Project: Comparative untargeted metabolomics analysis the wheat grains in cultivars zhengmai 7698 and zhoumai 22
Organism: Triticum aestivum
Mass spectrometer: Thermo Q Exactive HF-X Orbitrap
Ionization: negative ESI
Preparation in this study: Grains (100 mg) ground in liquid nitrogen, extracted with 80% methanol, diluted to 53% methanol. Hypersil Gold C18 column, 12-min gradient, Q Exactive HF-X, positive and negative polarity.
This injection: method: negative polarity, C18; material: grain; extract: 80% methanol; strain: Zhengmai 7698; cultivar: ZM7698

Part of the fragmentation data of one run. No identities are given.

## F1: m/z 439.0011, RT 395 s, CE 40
439.006:100 398.998:47 419.002:43 378.994:42 358.992:35 338.993:29 302.990:20 264.993:14 371.248:13 370.997:11 319.000:11 290.988:11 288.990:10 330.988:10 92.995:10 350.988:9 309.988:9 283.001:9 314.987:8 240.992:8 169.124:8 216.990:8

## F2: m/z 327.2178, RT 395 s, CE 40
327.218:100 306.987:24 278.991:14 240.989:13 201.113:11 102.948:10 146.938:9 214.091:9 214.118:8 190.928:8 286.999:8 238.992:7 309.207:7 197.118:7 259.193:7 291.197:7 247.000:6 266.990:6 190.993:5 171.103:5 218.987:5 267.012:4

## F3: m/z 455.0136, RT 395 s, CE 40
455.008:100 434.999:42 374.997:41 395.000:41 414.998:37 290.985:32 326.993:32 354.989:30 330.997:26 112.986:22 301.004:20 310.999:19 240.992:13 286.996:13 288.994:13 346.996:11 328.985:10 278.988:10 302.991:9 192.991:9 351.011:8 238.995:8

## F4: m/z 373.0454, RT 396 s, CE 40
357.014:100 225.008:47 352.994:43 208.976:36 373.050:31 332.995:26 312.996:24 266.987:23 264.988:21 292.990:17 216.988:14 358.992:12 284.997:12 174.956:11 146.961:9 228.989:9 282.997:9 150.990:7 304.918:6 304.987:6 301.007:5 286.998:5

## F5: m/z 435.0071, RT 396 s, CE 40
414.998:100 394.999:76 374.997:76 326.992:56 354.990:47 290.985:45 300.986:42 328.989:36 240.992:32 310.997:30 278.989:30 331.003:30 288.992:27 92.995:25 238.996:25 266.990:24 268.985:21 276.992:20 226.995:17 216.991:17 286.996:16 334.992:15

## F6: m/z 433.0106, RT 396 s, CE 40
433.010:100 413.003:39 352.994:36 392.998:34 373.000:33 332.996:18 276.993:17 240.992:16 284.979:16 312.996:14 264.994:13 324.998:13 326.993:12 364.990:12 328.995:11 306.986:11 288.993:11 268.988:10 228.992:10 302.990:9 308.998:9 216.993:9

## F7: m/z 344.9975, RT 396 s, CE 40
344.996:100 264.993:89 325.000:81 304.995:67 284.999:65 276.994:45 228.988:39 278.985:36 256.988:36 280.988:23 316.989:22 190.994:21 277.065:21 297.002:18 240.993:18 238.996:16 266.990:14 301.004:14 92.995:13 245.005:12 214.994:12 218.989:11

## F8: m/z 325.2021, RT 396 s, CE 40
304.990:100 264.993:70 325.203:66 284.999:42 256.988:25 276.988:24 216.992:20 228.989:20 307.190:15 178.993:14 244.987:13 254.989:9 214.995:9 224.999:8 171.104:8 92.995:8 289.185:8 297.001:8 245.009:8 142.993:8 240.992:8 236.997:7

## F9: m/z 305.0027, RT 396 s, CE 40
174.955:100 264.994:83 146.960:69 284.996:55 216.989:38 244.988:31 178.992:24 215.882:20 256.988:13 228.993:13 118.965:12 214.993:11 300.990:9 224.999:9 135.082:8 197.004:8 276.995:7 68.995:7 237.152:7 219.007:6 154.993:6 92.995:6

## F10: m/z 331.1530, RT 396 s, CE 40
331.157:100 290.991:34 313.142:33 287.163:22 151.075:21 310.992:19 263.165:13 285.148:10 214.904:9 250.992:8 271.001:8 205.087:8 244.983:7 184.073:7 216.990:6 204.989:6 152.084:6 262.992:6 240.136:5 240.988:5 302.991:5 178.994:4

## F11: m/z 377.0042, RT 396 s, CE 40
331.156:100 309.207:93 331.194:81 213.975:61 356.989:52 209.117:50 337.000:46 316.992:42 185.118:36 290.985:35 288.994:34 268.982:30 240.987:30 99.080:28 313.146:27 291.197:25 296.998:25 151.075:25 104.953:24 209.153:23 292.981:20 152.083:20

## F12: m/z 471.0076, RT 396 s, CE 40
471.010:100 451.001:61 411.001:53 390.995:50 431.006:43 300.981:39 314.990:23 112.985:20 370.989:20 264.991:20 342.986:18 350.992:17 276.993:16 240.991:14 170.988:14 278.989:13 216.991:12 322.997:12 238.993:12 362.994:12 146.988:12 295.005:12

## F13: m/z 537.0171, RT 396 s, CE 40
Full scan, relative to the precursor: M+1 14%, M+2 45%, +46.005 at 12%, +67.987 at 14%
214.884:100 214.910:99 352.989:53 372.997:47 112.986:43 301.010:38 457.008:38 517.005:34 302.989:34 497.006:33 413.009:32 393.001:29 477.003:28 433.018:20 369.012:19 409.757:18 416.991:17 333.170:16 513.822:16 446.991:16 73.922:15 77.973:14

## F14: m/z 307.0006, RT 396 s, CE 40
289.181:100 102.956:42 266.991:29 286.999:16 240.989:11 216.250:11 247.001:10 226.993:10 109.065:9 238.993:8 216.989:8 235.134:7 278.985:7 185.118:7 112.985:7 71.049:6 121.065:6 190.991:6 218.990:5 245.195:4 259.003:4 97.066:4

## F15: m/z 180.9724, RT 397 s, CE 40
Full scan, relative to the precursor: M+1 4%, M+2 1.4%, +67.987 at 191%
112.985:100 101.023:5 89.023:4 71.013:4 68.995:3 59.013:3 161.002:3 166.026:3 132.990:3 160.985:3 140.995:2

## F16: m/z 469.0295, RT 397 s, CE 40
449.007:100 429.000:88 388.996:80 408.998:75 305.007:73 264.993:61 325.012:60 368.991:52 302.992:49 112.986:47 301.008:40 284.999:39 340.987:38 348.997:36 314.992:35 92.995:33 266.990:31 364.984:29 278.988:28 322.996:26 342.986:26 68.995:26

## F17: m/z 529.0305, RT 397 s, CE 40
509.015:100 448.995:66 469.005:58 324.995:52 489.005:49 301.007:48 344.997:42 428.984:35 405.021:35 312.993:33 264.991:33 408.984:31 290.059:29 300.949:28 101.099:27 290.989:27 388.991:26 190.993:26 68.995:24

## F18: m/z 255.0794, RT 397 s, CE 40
255.079:100 214.992:30 235.000:25 59.013:20 92.995:19 183.057:16 175.112:16 194.989:13 215.900:10 223.028:9 166.994:8 215.927:6 116.996:6 178.993:6 140.996:6 68.995:5 215.012:5 187.001:5 128.996:5 206.989:5 226.996:4 190.994:4

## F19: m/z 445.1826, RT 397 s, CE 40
112.985:100 377.198:58 425.006:53 331.150:49 214.790:49 364.993:46 384.998:46 331.192:41 404.998:41 300.994:29 214.816:28 209.121:26 309.212:22 104.954:22 290.991:20 344.999:19 324.995:17 288.996:17 297.001:17 240.933:16 185.120:15 313.146:13

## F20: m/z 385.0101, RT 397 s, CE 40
112.985:100 180.972:14 248.960:14 364.994:8 324.990:4 278.985:4 344.988:4 276.988:3 296.996:2

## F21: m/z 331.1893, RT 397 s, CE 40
331.193:100 313.142:48 290.991:44 287.163:30 151.075:30 310.992:26 263.165:19 214.969:16 285.147:16 207.100:15 250.992:11 205.086:11 271.000:10 231.100:9 216.989:9 313.180:8 184.073:8 240.137:8 204.989:8 244.983:7 152.083:7 262.992:7

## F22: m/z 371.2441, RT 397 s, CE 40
371.244:100 350.995:37 330.989:27 59.013:25 302.984:23 290.993:15 214.992:15 310.995:13 264.988:12 266.985:11 214.951:11 262.993:10 304.988:10 271.003:9 216.992:8 254.989:6 322.998:6 242.989:6 204.991:6 85.065:5 116.996:5 250.994:5

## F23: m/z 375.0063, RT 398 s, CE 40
354.992:100 314.993:99 102.956:80 334.991:74 289.182:70 359.012:51 329.173:45 240.988:33 228.989:30 266.991:28 306.987:28 326.993:28 268.989:26 307.191:24 295.006:24 112.984:22 264.993:18 274.999:17 290.992:16 238.935:15 154.994:14 79.957:13

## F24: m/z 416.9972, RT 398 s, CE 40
417.002:100 376.995:54 396.995:52 356.992:42 290.986:39 316.984:26 336.989:25 288.988:22 240.988:20 300.988:19 328.992:16 308.999:14 252.993:14 272.999:13 228.991:10 326.990:10 266.988:9 348.996:9 331.002:8 268.985:8 248.999:8 178.994:7

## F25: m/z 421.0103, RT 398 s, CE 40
421.007:100 401.004:49 340.994:47 380.993:40 361.002:32 148.956:31 300.990:29 321.002:25 266.990:22 312.996:21 314.994:21 264.993:20 352.992:20 353.239:20 292.990:19 284.936:17 316.987:16 120.962:10 216.991:10 178.994:9 92.995:9 252.991:9

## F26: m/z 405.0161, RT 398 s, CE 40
364.994:100 385.001:85 324.990:85 344.994:70 215.145:60 278.991:49 276.994:42 240.990:39 304.990:34 297.000:33 316.991:29 215.171:27 266.989:22 268.987:22 281.007:21 254.989:20 238.995:18 301.012:17 260.998:17 356.981:16 290.992:16 318.985:14

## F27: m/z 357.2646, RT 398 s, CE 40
357.265:100 316.980:44 336.989:39 296.996:27 276.986:19 268.982:18 240.988:16 266.987:16 288.989:15 290.985:13 308.995:7 116.995:7 228.990:7 313.275:6 202.993:6 256.985:6 248.996:6 154.992:5 92.994:5 57.033:5 282.995:4 112.985:4

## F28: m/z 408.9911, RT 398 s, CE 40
368.988:100 388.997:93 215.191:83 348.998:69 300.990:58 340.991:52 302.991:51 304.988:48 252.993:45 328.995:42 321.000:37 280.986:24 272.995:23 308.993:21 288.990:20 216.990:19 264.990:19 215.166:19 290.988:18 92.995:18 318.982:16 154.992:15

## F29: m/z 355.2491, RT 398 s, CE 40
355.250:100 314.984:91 334.991:64 266.984:55 294.983:41 228.989:31 274.992:25 287.224:18 264.989:18 311.260:17 246.999:16 216.989:16 300.987:16 213.185:15 244.983:15 178.993:13 154.992:13 240.991:13 197.155:12 226.993:12 286.995:12 248.997:12

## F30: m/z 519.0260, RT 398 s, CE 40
215.257:100 314.985:79 499.009:66 479.007:60 355.004:58 300.984:52 375.008:49 334.995:41 438.994:40 110.976:35 398.992:31 350.990:30 314.952:29 112.986:29 302.991:26 458.999:26 418.997:25 395.016:24 178.994:21 59.013:20 264.993:20 158.861:20

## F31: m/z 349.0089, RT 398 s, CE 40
328.991:100 288.994:78 308.995:56 240.988:42 268.988:39 215.260:22 252.993:17 282.985:15 278.990:14 280.989:13 242.989:13 216.991:12 300.994:11 248.998:10 260.998:10 232.984:9 192.991:8 264.992:8 202.993:8 254.987:7 221.003:7 92.995:7

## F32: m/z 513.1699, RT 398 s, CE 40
213.896:100 112.984:87 377.195:50 331.192:33 301.003:23 473.010:22 209.120:22 104.954:21 493.009:21 185.121:18 453.003:18 412.996:13 309.210:12 372.998:11 288.993:11 432.999:10 331.156:10 308.999:10 99.082:9 213.874:8 180.975:8 240.931:8

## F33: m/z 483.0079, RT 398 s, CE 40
423.003:100 463.003:92 347.189:89 443.004:89 383.001:82 402.991:74 301.009:70 290.990:64 379.002:45 318.981:41 358.998:40 362.997:37 326.991:34 238.994:32 286.996:31 288.993:29 339.028:29 309.005:28 228.990:27 308.277:26 279.009:25 212.958:23

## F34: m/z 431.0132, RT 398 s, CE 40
390.994:100 411.000:67 300.988:60 370.990:53 350.994:53 282.997:42 302.991:39 158.977:33 330.988:33 342.987:25 264.993:24 226.967:20 314.990:20 247.002:17 310.998:16 278.987:15 322.994:15 274.995:15 130.983:14 340.989:13 228.989:12 290.990:11

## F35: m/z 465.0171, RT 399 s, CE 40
445.002:100 301.000:87 425.005:75 384.997:72 405.001:68 364.994:52 152.997:51 288.994:39 290.988:34 376.986:33 240.992:31 338.989:29 321.000:29 345.000:28 318.983:26 326.994:25 78.958:25 276.992:24 96.960:23 340.989:22 204.991:21 324.992:21

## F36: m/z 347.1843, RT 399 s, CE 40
347.187:100 306.985:32 326.985:29 240.989:17 278.984:16 303.194:8 235.207:6 286.997:6 298.991:6 279.056:5 190.992:5 238.992:5 266.991:5 319.192:4 259.001:4 256.986:3 228.990:3 116.995:3 218.989:3 276.992:2 301.182:2 202.994:2

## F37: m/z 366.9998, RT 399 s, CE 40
366.995:100 347.000:60 326.995:50 306.988:42 240.988:24 278.992:23 286.999:12 318.988:12 259.002:11 290.991:9 266.992:9 238.996:9 298.997:8 209.121:8 276.993:7 185.120:7 299.029:7 190.994:6 202.994:6 216.991:6 309.210:6 116.996:5

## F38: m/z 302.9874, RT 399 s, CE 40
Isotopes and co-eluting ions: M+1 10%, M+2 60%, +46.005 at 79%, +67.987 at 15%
282.986:100 216.988:66 262.998:35 254.990:33 283.010:24 214.992:22 154.991:19 166.992:18 234.998:17 92.996:14 242.990:14 116.996:11 166.925:8 140.996:6 252.991:6 204.991:6 300.986:6 284.976:6 236.997:5 178.994:5 226.995:4 223.002:4

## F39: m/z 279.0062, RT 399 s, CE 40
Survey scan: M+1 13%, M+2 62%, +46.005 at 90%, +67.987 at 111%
238.993:100 259.000:93 190.992:45 218.987:44 210.998:38 231.007:21 92.995:17 116.996:13 192.991:11 228.991:7 147.118:7 140.996:7 152.996:7 202.994:6 250.994:6 130.992:5 209.006:5 230.986:5 96.960:5 222.999:4 120.961:4 199.002:4

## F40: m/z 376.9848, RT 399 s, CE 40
331.190:100 309.207:72 209.118:61 185.118:43 99.080:32 214.208:16 291.196:14 356.992:10 337.000:9 290.991:9 288.995:9 207.100:9 316.993:9 295.228:9 80.964:8 331.153:7 240.988:7 268.988:6 104.953:6 231.101:6 313.184:6 57.033:5

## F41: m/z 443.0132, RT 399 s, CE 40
443.008:100 102.956:59 422.994:51 402.996:44 382.992:39 112.985:31 314.987:30 362.987:29 214.214:27 238.935:23 342.989:22 214.175:19 110.976:17 307.120:13 334.996:11 264.991:10 170.945:10 326.990:9 306.921:9 352.988:9 238.996:9 301.008:8

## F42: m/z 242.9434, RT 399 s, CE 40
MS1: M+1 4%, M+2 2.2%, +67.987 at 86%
174.955:100 146.960:73 118.965:14 202.992:6 223.001:5 160.976:3 194.987:3 222.979:2

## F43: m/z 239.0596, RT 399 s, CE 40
223.028:100 195.138:26 102.956:13 154.063:7 91.021:6 74.990:6 218.987:6 214.973:5 190.992:5 223.005:5 149.009:4 167.144:3 222.993:3 139.039:2 199.002:2 101.060:2

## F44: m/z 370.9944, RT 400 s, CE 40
350.995:100 330.989:85 302.985:77 215.810:59 59.013:55 290.993:33 264.990:33 216.989:31 266.991:31 262.993:30 304.989:28 310.998:28 214.995:20 283.006:17 92.995:15 235.001:14 166.925:14 204.992:13 270.999:13 252.992:13 254.986:13 322.996:12

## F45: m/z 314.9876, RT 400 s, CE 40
266.986:100 294.987:90 228.989:44 110.975:32 274.999:31 296.230:22 226.992:20 178.992:20 244.983:20 247.000:19 216.989:17 301.001:11 295.018:10 178.949:10 254.990:10 264.992:8 116.996:7 178.965:7 108.990:7 150.955:6 190.994:6 206.988:6

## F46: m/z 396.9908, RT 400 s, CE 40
376.997:100 356.991:79 290.986:69 336.999:54 288.995:47 316.993:41 240.993:39 328.993:30 300.990:28 309.001:25 268.988:22 351.222:19 329.238:18 68.995:15 252.991:13 228.991:12 90.933:12 278.987:12 306.983:12 112.985:11 326.990:11 329.182:10

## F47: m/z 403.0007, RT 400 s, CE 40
403.000:100 383.000:51 213.946:51 362.996:41 314.992:36 342.990:30 300.982:18 213.920:16 316.990:15 322.996:15 266.991:15 298.996:11 276.993:10 295.004:9 216.992:9 247.001:9 274.996:8 254.988:8 278.988:8 303.010:8 334.996:8 354.991:7

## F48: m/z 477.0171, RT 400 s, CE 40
477.012:100 215.006:88 457.013:46 437.008:39 417.000:33 301.000:30 376.999:27 396.997:26 356.998:15 240.992:13 264.993:13 456.935:13 330.985:12 302.991:12 348.994:12 388.992:11 312.993:11 321.000:10 409.157:10 326.991:10 288.995:10 340.987:9

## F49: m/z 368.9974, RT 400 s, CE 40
369.001:100 328.992:59 348.998:50 308.996:29 288.996:27 164.926:26 252.989:21 204.992:12 280.990:11 282.986:11 240.993:10 302.992:10 340.990:10 136.933:8 232.918:8 268.987:8 304.987:8 216.992:8 174.957:7 264.993:7 244.986:7 285.000:6

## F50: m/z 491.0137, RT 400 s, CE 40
213.831:100 431.001:66 451.005:59 471.008:55 314.990:38 411.000:35 213.793:35 362.987:34 213.868:33 390.992:31 366.987:28 295.004:26 300.977:25 276.993:25 218.984:21 342.985:21 59.013:20 364.994:20 350.988:20 320.061:18 288.993:17 402.995:17

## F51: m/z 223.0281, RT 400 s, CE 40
223.028:100 74.990:8 149.009:8 202.993:4 206.997:4 182.989:3 93.000:3 116.995:2 154.992:2 203.013:1 183.007:1 194.989:1

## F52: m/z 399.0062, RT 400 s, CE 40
399.003:100 378.991:50 338.995:45 359.000:42 290.986:34 318.988:33 252.988:14 300.987:13 317.214:12 330.989:11 331.156:11 298.999:11 288.995:9 240.992:9 264.993:8 350.991:8 271.002:8 310.997:6 262.996:6 302.989:6 272.999:6 250.994:6

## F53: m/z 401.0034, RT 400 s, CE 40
401.003:100 340.992:63 213.794:60 381.002:53 360.998:42 320.996:35 264.994:22 300.990:20 290.991:16 352.992:15 266.991:15 252.993:14 312.997:13 314.993:12 112.986:11 273.000:10 244.987:10 216.992:9 292.987:9 297.002:9 178.994:9 213.770:8

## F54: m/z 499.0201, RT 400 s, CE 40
499.013:100 479.004:56 419.003:44 301.002:42 158.980:38 459.004:38 438.998:34 314.992:32 352.990:27 375.009:24 350.993:24 226.969:23 398.992:20 370.996:15 112.985:14 379.003:13 130.983:13 108.991:13 159.008:13 392.993:13 355.000:12 330.998:12

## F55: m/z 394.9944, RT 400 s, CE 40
213.760:100 375.001:85 354.994:74 190.928:74 146.938:68 314.993:62 102.948:58 334.994:49 268.984:39 326.992:35 300.988:32 240.993:30 306.987:20 330.987:19 290.992:19 278.990:19 238.996:17 288.993:16 259.003:16 295.003:14 327.222:14 266.988:14

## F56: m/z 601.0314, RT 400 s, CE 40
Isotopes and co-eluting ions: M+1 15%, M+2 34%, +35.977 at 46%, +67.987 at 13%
215.053:100 300.973:18 62.402:9 88.718:9 109.747:8 94.194:8 68.664:8 198.087:8 66.156:7

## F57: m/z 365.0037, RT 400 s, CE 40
324.997:100 344.989:91 278.986:86 214.204:73 276.989:60 316.988:59 214.178:55 304.993:38 300.994:34 228.992:34 266.990:32 284.999:32 297.000:31 264.993:29 240.991:20 116.996:19 68.995:18 160.977:18 228.967:17 256.984:17 92.995:17 216.990:16

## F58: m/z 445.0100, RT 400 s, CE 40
112.984:100 377.195:99 364.994:96 425.004:94 404.997:87 331.190:80 214.184:69 385.000:62 290.992:48 300.997:42 209.120:39 309.211:37 104.954:36 318.984:29 110.975:26 185.119:25 240.991:25 214.148:25 345.000:24 320.061:23 252.992:23 288.991:21

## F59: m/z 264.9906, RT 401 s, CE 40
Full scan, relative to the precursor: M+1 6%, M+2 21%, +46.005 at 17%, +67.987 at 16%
264.990:100 216.989:51 244.983:22 96.959:17 178.992:12 224.996:3 214.993:3 128.996:2 216.967:2 112.986:2 176.998:2 166.994:2 194.990:2 116.996:2 197.004:1 204.992:1

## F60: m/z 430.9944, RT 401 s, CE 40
430.995:100 390.995:52 411.004:45 350.995:32 370.992:32 158.977:21 302.991:20 330.988:18 300.990:17 226.969:16 342.990:14 283.001:13 130.984:13 322.998:12 264.991:11 278.992:10 228.989:9 178.995:8 326.991:8 92.996:7 310.996:7 324.996:6

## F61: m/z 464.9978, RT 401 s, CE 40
464.997:100 300.992:48 445.005:40 425.005:34 404.993:32 152.997:30 364.992:20 324.996:20 290.991:20 384.994:19 336.996:17 78.958:15 288.993:14 376.990:14 252.993:14 318.985:14 314.991:13 320.999:13 96.960:12 92.995:11 240.990:10 276.994:10

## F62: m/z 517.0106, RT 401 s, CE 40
517.007:100 300.998:53 477.007:51 497.000:41 112.985:38 457.000:31 57.034:26 416.986:23 348.995:23 92.995:23 370.997:23 99.045:22 302.991:21 412.996:21 309.008:20 320.995:19 213.778:19 116.996:19 415.000:19 372.996:18 393.008:17 437.006:17

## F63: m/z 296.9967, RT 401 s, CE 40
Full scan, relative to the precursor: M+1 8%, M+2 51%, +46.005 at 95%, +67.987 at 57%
296.996:100 276.989:41 256.983:39 228.989:33 214.261:18 248.995:17 149.008:7 190.991:6 160.977:5 140.997:5 226.996:4 264.988:4 178.995:4 209.004:3 92.927:3 116.995:3 211.001:2 216.992:2 132.991:2 206.989:2 188.998:2 236.998:2
